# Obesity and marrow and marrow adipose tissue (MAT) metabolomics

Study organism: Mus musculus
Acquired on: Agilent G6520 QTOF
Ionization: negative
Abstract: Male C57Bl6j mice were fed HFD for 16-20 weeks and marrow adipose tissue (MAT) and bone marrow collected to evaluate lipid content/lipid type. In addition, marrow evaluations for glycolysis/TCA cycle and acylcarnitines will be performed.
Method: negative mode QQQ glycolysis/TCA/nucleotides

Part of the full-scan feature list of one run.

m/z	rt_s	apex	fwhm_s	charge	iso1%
499.278	682	7.7e2	24	-	-
663.354	683	8.8e2	33	-	-
416.156	683	6.9e2	17	-	-
330.975	684	1.1e3	28	-	-
502.254	685	1.2e3	9	-	-
431.181	685	1.0e3	11	-	-
209.064	685	1.0e3	9	-	-
545.289	685	8.1e2	37	-	-
473.259	687	9.5e2	17	-	-
230.988	687	8.5e2	58	-	-
338.897	687	7.0e2	10	-	-
293.894	687	6.8e2	29	-	-
473.252	688	9.3e2	20	-	-
297.035	688	8.7e2	38	-	-
729.360	688	7.3e2	51	-	-
318.068	689	1.1e3	9	-	-
527.278	689	1.0e3	8	-	-
543.286	689	8.9e2	21	-	-
416.270	689	6.8e2	36	-	-
193.056	690	1.1e3	44	-	-
463.265	690	1.0e3	38	-	-
319.091	690	9.1e2	20	-	-
504.270	690	8.6e2	17	-	-
180.994	690	8.2e2	6	-	-
262.065	690	7.5e2	7	-	-
270.901	690	7.5e2	7	-	-
516.270	691	8.3e2	18	-	-
338.900	691	6.9e2	15	-	-
484.238	691	6.6e2	15	-	-
195.035	692	1.2e3	11	-	-
132.870	692	1.2e3	69	-	-
661.374	692	9.6e2	108	-	-
275.105	692	8.7e2	23	-	-
419.212	692	8.4e2	22	-	-
198.955	692	8.3e2	21	-	-
471.257	692	8.2e2	12	-	-
699.356	693	8.2e2	67	-	-
246.061	693	7.4e2	27	-	-
528.285	693	6.9e2	5	-	-
252.979	694	9.3e2	7	-	-
318.074	694	9.1e2	18	-	-
156.947	694	7.0e2	11	-	-
263.058	695	1.1e3	18	-	-
335.908	695	8.0e2	20	-	-
251.035	695	7.5e2	11	-	-
458.226	696	1.1e3	30	-	-
306.063	696	9.4e2	62	-	-
374.147	696	9.0e2	38	-	-
474.242	697	1.1e3	10	-	-
180.993	697	8.6e2	12	-	-
360.143	698	1.2e3	31	-	-
415.181	698	1.1e3	95	-	-
445.229	698	1.0e3	32	-	-
446.233	698	1.0e3	38	-	-
663.346	698	8.7e2	10	-	-
235.925	698	7.5e2	47	-	-
201.801	698	6.9e2	6	-	-
348.095	699	9.1e2	31	-	-
332.130	700	7.2e2	11	-	-
519.279	700	6.8e2	22	-	-
250.044	701	1.2e3	6	-	-
285.103	701	1.0e3	6	-	-
527.282	701	9.7e2	12	-	-
471.261	701	9.2e2	11	-	-
328.022	703	7.7e2	52	-	-
291.103	704	8.1e2	6	-	-
259.924	705	9.9e2	22	-	-
504.273	705	9.1e2	14	-	-
671.338	706	8.4e2	83	-	-
544.295	706	7.6e2	87	-	-
421.226	706	7.3e2	32	-	-
289.095	707	8.5e2	25	-	-
637.343	707	7.2e2	16	-	-
346.092	708	1.1e3	8	-	-
471.256	708	9.2e2	8	-	-
358.160	710	8.7e2	62	-	-
325.186	710	6.7e2	28	-	-
209.067	711	1.0e3	55	-	-
241.219	711	9.5e2	18	-	-
270.899	711	8.5e2	9	-	-
673.348	711	7.3e2	30	-	-
541.288	711	7.2e2	70	-	-
196.997	711	6.9e2	100	-	-
416.151	711	6.8e2	10	-	-
463.270	712	1.2e3	25	-	-
263.056	712	1.1e3	14	-	-
275.057	712	1.1e3	24	-	-
530.303	712	1.1e3	51	-	-
491.269	712	7.6e2	15	-	-
330.087	713	1.1e3	103	-	-
315.119	713	7.5e2	13	-	-
415.179	714	1.0e3	37	-	-
490.279	714	9.2e2	34	-	-
446.240	714	8.9e2	18	-	-
445.230	715	1.2e3	29	-	-
431.185	715	1.1e3	22	-	-
514.280	716	8.4e2	22	-	-
423.094	716	7.0e2	16	-	-
263.059	717	1.1e3	74	-	-
500.261	717	9.0e2	17	-	-
275.107	717	7.0e2	24	-	-
474.247	718	1.2e3	35	-	-
753.381	718	8.5e2	42	-	-
319.095	718	7.4e2	17	-	-
372.138	719	1.2e3	137	-	-
255.825	719	9.3e2	68	-	-
289.094	719	7.8e2	9	-	-
637.355	719	7.4e2	17	-	-
198.958	720	8.5e2	40	-	-
318.069	721	1.0e3	28	-	-
241.221	721	8.3e2	12	-	-
313.912	722	9.8e2	49	-	-
128.035	722	9.1e2	67	-	-
119.025	722	8.9e2	11	-	-
516.274	723	1.1e3	18	-	-
340.039	723	8.6e2	76	-	-
293.892	723	7.5e2	18	-	-
348.878	723	7.2e2	26	-	-
328.018	724	8.1e2	8	-	-
473.263	725	1.1e3	33	-	-
531.289	725	1.1e3	7	-	-
374.143	725	9.1e2	23	-	-
332.116	725	7.1e2	8	-	-
330.975	726	1.0e3	14	-	-
257.819	726	9.9e2	24	-	-
285.101	727	1.1e3	11	-	-
530.311	727	1.0e3	9	-	-
250.041	728	1.2e3	10	-	-
460.237	728	8.5e2	28	-	-
391.129	728	7.9e2	9	-	-
402.149	728	6.7e2	8	-	-
476.235	728	6.7e2	8	-	-
673.353	729	7.2e2	18	-	-
219.848	729	7.0e2	38	-	-
421.229	729	6.7e2	17	-	-
177.040	731	1.1e3	61	-	-
519.274	731	7.7e2	21	-	-
289.097	732	7.9e2	7	-	-
277.057	732	6.9e2	13	-	-
499.267	732	6.8e2	8	-	-
365.892	733	1.0e3	65	-	-
297.031	733	8.7e2	7	-	-
528.284	733	8.2e2	66	-	-
417.185	733	7.6e2	46	-	-
404.997	733	7.5e2	45	-	-
484.241	733	7.4e2	50	-	-
251.038	733	7.4e2	8	-	-
195.037	734	1.2e3	55	-	-
415.183	734	8.6e2	15	-	-
332.924	735	7.9e2	11	-	-
294.892	736	7.0e2	33	-	-
289.101	736	6.9e2	9	-	-
259.924	738	9.0e2	50	-	-
285.105	738	7.3e2	6	-	-
463.273	739	1.2e3	29	-	-
250.038	739	1.1e3	7	-	-
727.370	739	6.8e2	9	-	-
532.309	739	6.7e2	13	-	-
297.035	740	7.4e2	7	-	-
193.056	741	8.8e2	54	-	-
358.156	741	8.4e2	12	-	-
490.281	742	9.5e2	20	-	-
431.186	743	9.4e2	9	-	-
699.360	743	9.1e2	21	1	42
275.056	743	8.2e2	22	-	-
516.283	744	9.6e2	6	-	-
445.237	744	8.6e2	16	-	-
290.079	744	7.3e2	6	-	-
415.181	745	1.0e3	66	-	-
586.351	745	8.9e2	10	-	-
531.293	746	1.3e3	21	-	-
505.277	746	1.2e3	61	-	-
330.978	746	1.1e3	9	-	-
519.281	746	6.9e2	16	-	-
543.291	747	1.2e3	46	-	-
195.034	747	1.2e3	7	-	-
504.283	747	9.9e2	47	-	-
514.284	747	8.8e2	18	-	-
325.187	747	8.3e2	30	-	-
293.895	747	7.9e2	40	-	-
446.240	748	1.1e3	31	-	-
332.920	748	1.1e3	135	-	-
198.957	748	1.1e3	20	-	-
421.226	748	9.9e2	18	-	-
471.255	748	9.6e2	9	-	-
132.871	748	9.4e2	37	-	-
276.935	748	8.8e2	128	-	-
330.087	748	7.8e2	29	-	-
257.822	749	1.3e3	24	-	-
209.067	749	1.0e3	17	-	-
500.263	749	7.4e2	17	-	-
315.116	749	6.8e2	23	-	-
459.221	749	6.7e2	8	-	-
474.242	750	1.1e3	12	-	-
530.309	750	1.0e3	8	-	-
263.056	750	8.8e2	7	-	-
403.187	750	7.1e2	49	-	-
431.183	751	1.2e3	76	-	-
505.284	751	9.9e2	4	-	-
290.075	751	7.4e2	14	-	-
